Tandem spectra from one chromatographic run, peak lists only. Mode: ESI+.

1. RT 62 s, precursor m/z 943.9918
strong (>30%): 943.9979
medium (5-30%): 921.9904 912.5842 847.8475 810.1830 777.1717 775.0432 771.0469 672.6406 668.0425 647.0769 628.9299 625.6251 611.0675 582.5712 578.5482 475.0694 473.1056

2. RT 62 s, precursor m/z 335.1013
strong (>30%): 263.1181 245.1034
medium (5-30%): 289.1022 273.0920 273.0612 273.0028 264.1264 256.0913 239.1543 238.0811 222.1118 219.0694 211.0947 209.0865 200.0385 195.0731 187.0255 170.0423

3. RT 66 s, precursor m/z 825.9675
strong (>30%): 825.9742
medium (5-30%): 824.0173 823.0240 822.0112 708.0612 686.8970 643.0720 538.0166 515.0212 366.9991
weak (<5%): 761.0176 671.2444 662.2106 566.0793 549.0897 541.4957 541.2416 498.0855

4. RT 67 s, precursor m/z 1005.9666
strong (>30%): 1005.9758 943.9813 922.0101
medium (5-30%): 869.0058 832.7698 819.6418 802.8351 736.7996 713.8163 678.6171 613.0113 559.9171 526.0814 463.1747 335.0789 282.1554 264.1322 175.0364

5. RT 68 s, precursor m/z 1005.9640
strong (>30%): 1005.9630 943.9946 921.9939
medium (5-30%): 944.9990 811.7220 794.8432 780.0908 743.2523 717.9206 710.3741 709.4622 692.9130 651.6132 361.4061 312.9401 264.1302 231.1074 194.0172

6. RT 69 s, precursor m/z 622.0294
strong (>30%): 622.0247
medium (5-30%): 569.0023 544.1649 540.0369 519.1646 505.1908 502.2095 489.0157 447.0490 437.0717 421.1212 419.4763 418.9473 384.8997 350.3983 340.1161 289.9423 285.9420

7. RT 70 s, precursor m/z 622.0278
strong (>30%): 622.0339
medium (5-30%): 618.1252 540.0110 535.5913 532.2158 501.0690 477.9869 475.9943 464.2142 438.0609 414.9561 389.9989 376.1434 351.9628 312.1285 311.9411 291.9410 263.9738

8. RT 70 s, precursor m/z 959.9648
strong (>30%): 957.9847
medium (5-30%): 836.7697 789.9969 746.1978 745.2153 722.7604 721.1208 645.8753 641.1177 588.9857 480.9701 480.4781 414.1157 402.0027 398.4619 378.0011 364.1442 309.1960

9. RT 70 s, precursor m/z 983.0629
strong (>30%): 922.0087
medium (5-30%): 943.9948 925.0355 924.0087 923.0166 789.1678 782.9071 774.6594 762.7866 716.7104 674.2001 624.4026 537.8716 533.8401 497.8938 487.2849 325.1348 264.1360

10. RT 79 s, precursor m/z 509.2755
strong (>30%): 249.1577
medium (5-30%): 495.1225 492.3690 451.9580 433.9499 417.1933 313.0840 302.1525 299.0721 299.0247 292.1361 285.1220 271.1197 250.1721 249.2698 233.0829 232.1081 228.0145

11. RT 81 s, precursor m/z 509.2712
strong (>30%): 249.1584
medium (5-30%): 471.2086 433.9547 417.6989 393.9442 373.0954 370.0273 360.1490 348.9952 345.0347 339.0721 325.0254 322.9336 310.0830 293.9723 250.1583 225.1483 218.0997

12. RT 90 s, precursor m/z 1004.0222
strong (>30%): 943.9845
medium (5-30%): 946.0065 945.0349 922.0160 893.9642 742.0217 741.8679 732.5771 726.8856 693.8520 671.1616 661.9151 635.8835 591.0112 528.8601 486.8961 419.8607 366.1353

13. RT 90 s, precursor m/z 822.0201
strong (>30%): 822.0121
medium (5-30%): 740.7158 705.6408 630.9235 623.0334 601.1461 595.9223 584.0542 560.0526 556.9717 549.9070 540.8618 533.0294 515.0131 430.9483 396.2319 282.1309 200.8546

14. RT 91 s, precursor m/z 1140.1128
strong (>30%): 944.9920 943.9957
medium (5-30%): 998.9819 997.5369 973.3041 921.9985 859.3631 844.8440 826.9604 804.8157 800.1276 678.9049 663.8290 645.0767 568.4780 531.5652 217.0956 187.0650

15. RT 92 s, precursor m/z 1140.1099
strong (>30%): 945.0120 943.9908
medium (5-30%): 923.0090 861.0000 770.9229 760.4439 740.9818 635.9421 632.0507 534.0233 442.4640 433.0242 365.0185 330.9839 324.1601 283.0986 218.0996 214.9179

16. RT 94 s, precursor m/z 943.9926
strong (>30%): 943.9966
medium (5-30%): 902.0045 690.6530 674.0686 634.8676 621.0085 575.9615 565.1689 308.0710 283.1075 222.0882
weak (<5%): 731.0840 655.0297 624.0152 469.0140 390.9027 277.9552 219.1180

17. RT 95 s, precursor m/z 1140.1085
strong (>30%): 943.9926
medium (5-30%): 1104.8087 1101.9669 971.4810 944.9916 944.0639 922.9926 922.0609 922.0031 827.4908 730.9731 673.3382 653.4516 566.3961 524.4352 283.1127 224.1426 217.0991

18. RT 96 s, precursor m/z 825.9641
strong (>30%): 825.9635
medium (5-30%): 823.0067 822.0277 760.8166 670.7327 657.0517 655.1354 607.9259 518.8942 502.9326 492.9403 479.1324 473.9983 458.4325 448.8806 442.9761 297.1535 280.0315

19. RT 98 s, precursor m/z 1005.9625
strong (>30%): 1005.9534 943.9855
medium (5-30%): 993.8343 945.9811 945.0051 916.1042 777.9965 638.9775 633.0487 627.0038 622.9655 608.5742 579.8498 576.5720 558.8921 460.9989 410.9000 219.1069

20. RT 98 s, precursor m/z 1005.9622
strong (>30%): 1005.9643 943.9976
medium (5-30%): 945.0126 922.0034 868.7603 845.9241 759.1290 682.9248 678.8071 648.3932 615.9714 574.8890 528.9262 510.4865 404.7427 390.9778 384.9153 219.1119

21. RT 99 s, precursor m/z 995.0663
strong (>30%): 922.0041
medium (5-30%): 924.0033 923.0054 922.1745 790.5569 713.8019 709.5778 697.0558 665.1553 663.4696 626.4760 620.1125 594.8820 500.8662 355.9467 344.7375 280.1170 219.1085

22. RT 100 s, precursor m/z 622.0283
strong (>30%): 622.0252
medium (5-30%): 587.0555 557.9900 540.0071 487.3045 478.9928 476.9922 451.1139 390.0747 376.8439 337.9235 318.0514 302.0280 262.9564 252.0310 245.9469 204.0406 190.8735

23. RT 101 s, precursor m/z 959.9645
strong (>30%): 957.9985
medium (5-30%): 922.0112 790.0189 707.8498 705.8116 694.1437 687.5019 654.8582 625.0295 561.9382 541.1977 505.8658 488.9729 452.9961 406.7331 402.8236 398.9612 296.1054

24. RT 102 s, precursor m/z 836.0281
strong (>30%): 808.0050
medium (5-30%): 808.9999 803.9709 703.9383 689.2350 659.7491 654.1196 650.8554 631.2148 545.0884 540.8270 519.8564 495.0943 472.8882 366.8011 281.0502 271.9567 255.1104

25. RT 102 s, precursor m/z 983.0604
strong (>30%): 922.0096
medium (5-30%): 948.9895 944.0092 923.0157 697.9855 669.9363 623.9375 562.6964 507.9931 496.9788 451.5427
weak (<5%): 869.9440 840.8015 783.0735 733.9319 651.8345 608.8818 563.9690

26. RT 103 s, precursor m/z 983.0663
strong (>30%): 922.0170
medium (5-30%): 943.9979 923.0280 921.9470 799.1632 791.1784 773.8209 765.7888 765.1293 760.0901 752.9106 651.1622 539.4030 524.7465 480.4792 426.9337 365.1113 263.0359

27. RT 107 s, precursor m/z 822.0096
strong (>30%): 822.0139
medium (5-30%): 719.1417 705.6650 700.0916 699.9965 692.0088 677.9802 651.9432 648.6586 645.0770 631.4467 552.0295 548.9048 539.9495 518.1658 516.0414 511.9850 303.9976

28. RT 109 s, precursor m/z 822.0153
strong (>30%): 822.0192
medium (5-30%): 750.1237 704.1956 695.7571 690.9831 676.1484 675.0105 673.2839 639.8821 614.9550 605.0988 562.9647 522.6371 501.2347 463.0520 437.0623 381.1487 362.9751

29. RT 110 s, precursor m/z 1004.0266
strong (>30%): 943.9890
medium (5-30%): 946.0153 945.0007 923.0201 922.0189 868.6197 864.0408 826.1481 802.9684 759.8801 742.8542 699.5150 679.8809 648.8339 619.9158 586.6706 477.1838 386.7499

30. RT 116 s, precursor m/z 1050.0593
strong (>30%): 1005.9685 922.0162
medium (5-30%): 1047.9076 1015.9479 1006.9598 943.9922 923.0022 896.6776 864.7723 863.9003 841.6134 753.8976 712.6916 689.4943 565.9592 531.5123 526.4893 480.4790

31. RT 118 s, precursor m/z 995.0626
strong (>30%): 923.0076 922.0181
medium (5-30%): 930.7530 867.8929 864.9451 856.9530 782.8942 782.0706 727.0335 663.9806 660.9105 609.1150 570.8907 570.0397 569.1405 525.1622 410.8939 248.0157

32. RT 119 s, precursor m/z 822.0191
strong (>30%): 822.0128
medium (5-30%): 756.7585 695.7667 660.2384 643.9995 585.9990 564.9846 555.1107 549.1235 547.0059 503.4813 491.1320 462.0847 460.8021 371.2172 358.2076 352.1137 220.1002

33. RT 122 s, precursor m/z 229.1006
strong (>30%): 181.0986
medium (5-30%): 227.1402 225.0845 210.9924 181.1675

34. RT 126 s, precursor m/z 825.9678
strong (>30%): 825.9659
medium (5-30%): 693.9396 674.7296 636.0219 633.2000 587.3755 572.0492 517.0363 424.8450 413.1661 360.1576
weak (<5%): 822.0242 617.4847 612.2646 602.6641 496.1661 324.1855 182.1225

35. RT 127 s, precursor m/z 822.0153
strong (>30%): 822.0178
medium (5-30%): 766.6989 764.9731 646.3726 638.4573 606.9642 602.4395 601.5649 588.6955 568.0363 556.4665 552.9803 546.9191 464.9737 464.7713 447.0294 221.1223 150.9637

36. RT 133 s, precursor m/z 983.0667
strong (>30%): 922.0093
medium (5-30%): 944.9932 943.9989 922.0917 865.2319 821.0438 793.1005 768.2532 708.1053 663.8688 633.4009 631.6833 595.0792 526.7198 483.9297 446.1748 440.0266 395.0602

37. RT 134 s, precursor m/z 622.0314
strong (>30%): 622.0314 540.0147
medium (5-30%): 570.7889 539.8553 497.1623 455.9941 423.0229 415.2691 408.0919 402.1328 398.0947 393.9655 368.2200 338.0586 331.9562 300.9999 276.1019 210.0733

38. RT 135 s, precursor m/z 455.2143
strong (>30%): 215.1382
medium (5-30%): 404.0832 369.1361 354.3204 341.1160 340.1054 338.1713 331.2148 296.9140 292.1323 284.0948 274.0261 250.0660 235.9833 227.1045 216.1451 195.0725 194.1319

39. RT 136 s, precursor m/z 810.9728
strong (>30%): 609.2312 608.2310 421.1446 405.1498 218.0629 188.0935
medium (5-30%): 795.2950 640.8157 626.2241 610.2310 562.5421 423.1564 422.1577 406.1398 391.1762 371.1440 353.1482 204.0905

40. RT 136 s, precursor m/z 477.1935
strong (>30%): 477.1978 378.1275 237.1208 235.0724
medium (5-30%): 435.1946 413.1905 380.1396 379.1324 366.0345 360.1314 304.0390 287.1328 284.0676 263.0686 253.0510 249.0887 231.0857 185.0604

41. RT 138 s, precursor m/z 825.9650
strong (>30%): 825.9632
medium (5-30%): 823.0460 712.9391 647.1660 613.1998 599.0149 576.0558 562.0299 459.0941 443.1254 387.1333 383.8752 378.1158 370.0858 303.0318 208.0558 200.0577 188.0915

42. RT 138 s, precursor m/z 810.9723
strong (>30%): 608.2291 421.1430 405.1505 188.0922
medium (5-30%): 795.3079 609.2294 590.2130 423.1589 422.1507 406.1556 391.1724 387.1426 218.0653 204.0872
weak (<5%): 610.2548 236.0833 205.0946 200.0586

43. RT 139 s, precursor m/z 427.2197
strong (>30%): 215.1419
medium (5-30%): 367.1611 366.1324 361.1014 339.1229 314.2040 311.0029 310.1445 302.1450 292.1293 265.1346 256.1664 216.1385 213.1548 211.1111 187.1040
weak (<5%): 246.0000

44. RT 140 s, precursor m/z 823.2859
strong (>30%): 646.1832 608.2349 423.1621 421.1397 218.0626 188.0946
medium (5-30%): 815.2646 720.7642 701.1052 657.6163 631.2133 630.2175 609.2515 563.1360 518.6938 477.1987 422.1493 405.1473

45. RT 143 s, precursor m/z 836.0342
strong (>30%): 836.0408 808.0043
medium (5-30%): 724.0526 575.9869 523.9561 516.1456 504.0536 501.0797 494.1182 482.5115 443.1365 438.9339 414.0398 395.0906 388.9844 382.7448 364.2186 244.9386

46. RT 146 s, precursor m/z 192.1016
strong (>30%): 192.1036
medium (5-30%): 183.1470

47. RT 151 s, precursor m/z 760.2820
strong (>30%): 608.2324 421.1468 204.0871 188.0938
medium (5-30%): 651.0436 631.9897 603.9664 596.2446 548.5998 545.4766 532.2147 522.7526 492.9418 422.1463 398.1689 218.0618 186.0707 182.0540

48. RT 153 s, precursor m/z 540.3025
strong (>30%): 223.1443 217.1157 195.1475
medium (5-30%): 536.1226 490.2481 480.1367 436.1488 392.9009 331.1151 330.1519 324.1881 321.2113 301.1212 293.0833 291.0771 278.1850 270.1486 248.1485

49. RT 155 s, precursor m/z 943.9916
strong (>30%): 943.9933
medium (5-30%): 760.9385 672.9583 655.1661 619.9485 616.6160 595.8763 498.4926 480.4900 452.1518 442.4801 433.4885 426.4740 424.4778 395.4744 385.9829 321.1390 238.0376

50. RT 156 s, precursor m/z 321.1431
strong (>30%): 321.1415 234.1120 233.1246
medium (5-30%): 312.1252 311.1400 305.1511 303.1178 294.1184 286.9370 279.1692 279.1302 276.1414 257.0597 235.1136 234.2096 195.1121 186.0780 179.1169

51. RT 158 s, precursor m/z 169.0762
strong (>30%): 169.0780
medium (5-30%): 167.0674

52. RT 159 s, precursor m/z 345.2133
strong (>30%): 345.2143 264.1723
medium (5-30%): 332.1493 328.1886 292.1671 279.1064 268.7863 267.1724 257.0791 255.1953 246.1729 241.2006 217.1269 208.1472 201.1213 191.0470 184.1142 175.1190

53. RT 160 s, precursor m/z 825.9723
strong (>30%): 825.9705
medium (5-30%): 822.0214 703.6600 638.0934 619.1027 598.0509 584.9692 582.0491 576.9562 568.6737 528.2987 495.0662 490.1591 449.1890 383.2310 312.1964 292.1556 274.0882

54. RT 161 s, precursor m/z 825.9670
strong (>30%): 825.9675
medium (5-30%): 746.0593 708.2183 693.9788 683.3030 666.2307 648.1199 560.2458 535.7734 529.3041 487.9142 486.2422 482.3188 403.0659 385.0421 327.7564 322.1464 197.0459

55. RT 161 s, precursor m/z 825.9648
strong (>30%): 825.9731
medium (5-30%): 603.1975 591.6502 581.9203 579.0921 569.5287 545.6752 534.9366 532.7540 531.2811 526.2391 487.9975 482.3040 410.2055 292.1021 276.1006 264.1343 232.1098

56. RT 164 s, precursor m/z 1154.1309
strong (>30%): 943.9932
medium (5-30%): 945.9937 944.9951 877.3232 861.6791 818.0480 782.9291 703.6649 699.1364 686.4460 524.0804 493.1292 429.1700 378.1029 375.0883 309.1136 269.0456 233.1268

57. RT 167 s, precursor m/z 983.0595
strong (>30%): 923.0162 922.0142 233.1237
medium (5-30%): 934.7668 924.0166 923.1942 729.9056 639.0258 620.0696 619.6735 617.4490 594.5453 560.2130 550.8658 546.9861 486.8074 455.0520 331.0967

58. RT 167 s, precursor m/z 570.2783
strong (>30%): 245.1145
medium (5-30%): 551.3892 551.2891 479.9018 454.9425 446.0392 400.1867 392.1052 388.9824 352.0930 344.2029 338.1835 330.0478 312.2152 299.2551 298.1714 297.1908 199.0992

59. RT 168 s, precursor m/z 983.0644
strong (>30%): 922.0154
medium (5-30%): 943.9957 923.0809 923.0058 751.8550 732.2513 725.8685 711.8897 710.1371 696.9668 679.8371 608.1957 535.2122 480.9755 455.2543 274.1425 245.1147 225.1097

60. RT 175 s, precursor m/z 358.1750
strong (>30%): 358.1700 285.1113
medium (5-30%): 356.1817 355.1788 353.2051 341.1064 332.2034 328.1205 323.1669 321.0955 289.1866 275.1042 254.1885 249.0786 240.1690 209.1072 202.0539 188.0775

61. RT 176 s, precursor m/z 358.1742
strong (>30%): 358.1749
medium (5-30%): 331.2125 314.2143 313.2103 305.0723 300.1880 295.0930 285.1106 251.1797 233.9733 226.1572 211.1259 206.1425 205.1167 201.1105 193.1330 185.0238 182.1125

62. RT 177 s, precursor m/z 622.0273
strong (>30%): 622.0317 435.1792
medium (5-30%): 509.1665 497.4821 487.0490 448.0182 443.5335 433.9513 431.2017 413.9694 380.6833 358.1853 357.0897 284.0739 282.0605 262.0938 252.0638 180.0778

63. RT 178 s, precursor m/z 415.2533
strong (>30%): 255.0650 216.1208
medium (5-30%): 413.2296 318.1411 285.1476 283.1841 280.1034 262.0976 256.0759 247.1175 246.1769 231.1240 228.1264 222.0803 217.1273 203.1097 202.1085 202.0870

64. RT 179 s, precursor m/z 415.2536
strong (>30%): 255.0663
medium (5-30%): 386.2545 381.1371 344.1465 318.9515 298.1871 290.0576 280.9539 256.0682 249.0678 227.1030 226.1285 223.1100 221.1074 202.1100
weak (<5%): 328.1349 315.0780 187.1103

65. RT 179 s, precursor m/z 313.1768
strong (>30%): 193.1353
medium (5-30%): 295.2021 294.9389 293.0714 283.1633 261.1002 252.1211 229.2376 225.0394 207.1519 195.1826 194.1352 193.1733 183.0604 180.1364 176.1228 176.1078 166.1177

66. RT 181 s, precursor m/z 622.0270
strong (>30%): 622.0281 525.2944
medium (5-30%): 589.2266 580.2171 570.9697 534.7491 525.2558 433.1152 414.9171 350.1864 346.0257 336.1587 335.1582 329.1570 323.1942 313.1676 289.9454 238.0578

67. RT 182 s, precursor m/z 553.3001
strong (>30%): 230.1125
medium (5-30%): 551.2151 445.1452 440.1356 422.1109 396.9483 394.1155 334.1426 324.9561 317.1741 299.8851 298.1511 287.0947 268.9923 251.1481 248.0881 197.1258 191.0847

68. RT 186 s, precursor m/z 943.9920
strong (>30%): 943.9980
medium (5-30%): 902.0100 795.5125 773.3820 726.1127 679.0384 674.9486 630.3777 594.2521 542.6259 514.2287 507.4891 499.1755 446.9144 332.1890 313.1952 295.1485 213.1273

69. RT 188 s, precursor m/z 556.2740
strong (>30%): 556.2723 459.2170
medium (5-30%): 460.2208 441.2027
weak (<5%): 499.9688 463.0733 450.2147 442.2148 401.1018 388.1901 387.6700 375.9060 339.0778 337.2190 312.1500 269.0870 230.0781 183.1477

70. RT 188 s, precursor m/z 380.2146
strong (>30%): 380.2137 292.2025
medium (5-30%): 362.2023 339.2052 338.2075 335.0952 324.2358 293.1814 292.1535 219.0834 213.1255 211.1085 199.0625 196.0704 194.0707 190.1230 179.0752
weak (<5%): 211.1516

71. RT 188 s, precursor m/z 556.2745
strong (>30%): 556.2722 459.2189
medium (5-30%): 460.2237 362.1695
weak (<5%): 469.2130 411.1469 401.1442 367.1524 359.9946 349.0403 348.1935 313.0840 254.9724 251.0842 235.1092 230.0895 218.1902 211.1416

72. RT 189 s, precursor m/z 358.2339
strong (>30%): 189.1203
medium (5-30%): 341.1790 335.9521 321.1249 297.8784 292.0723 285.0668 270.0700 269.0750 263.1499 260.0689 246.0007 245.1221 215.0607 214.0605 201.0649 190.1201 173.0856

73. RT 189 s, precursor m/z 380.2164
strong (>30%): 380.2129 292.2047
medium (5-30%): 345.1211 318.2147 315.1266 293.1974 290.9233 277.0555 271.0829 269.0978 246.0629 235.1056 228.1666 225.1228 224.0876 204.9961 192.0917 183.1669

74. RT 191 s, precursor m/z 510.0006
strong (>30%): 267.1106
medium (5-30%): 485.2394 476.3189 448.4868 439.2459 434.1030 424.4753 394.0900 371.1060 368.9684 363.2419 320.1031 313.1381 308.1855 263.1413 238.1489 233.0967 213.1247

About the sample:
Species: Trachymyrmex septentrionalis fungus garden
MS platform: maXis
Extract: dichloromethane/methanol
Method: C18 reversed phase, ESI, maXis Q-TOF
Material: fungus garden
Study: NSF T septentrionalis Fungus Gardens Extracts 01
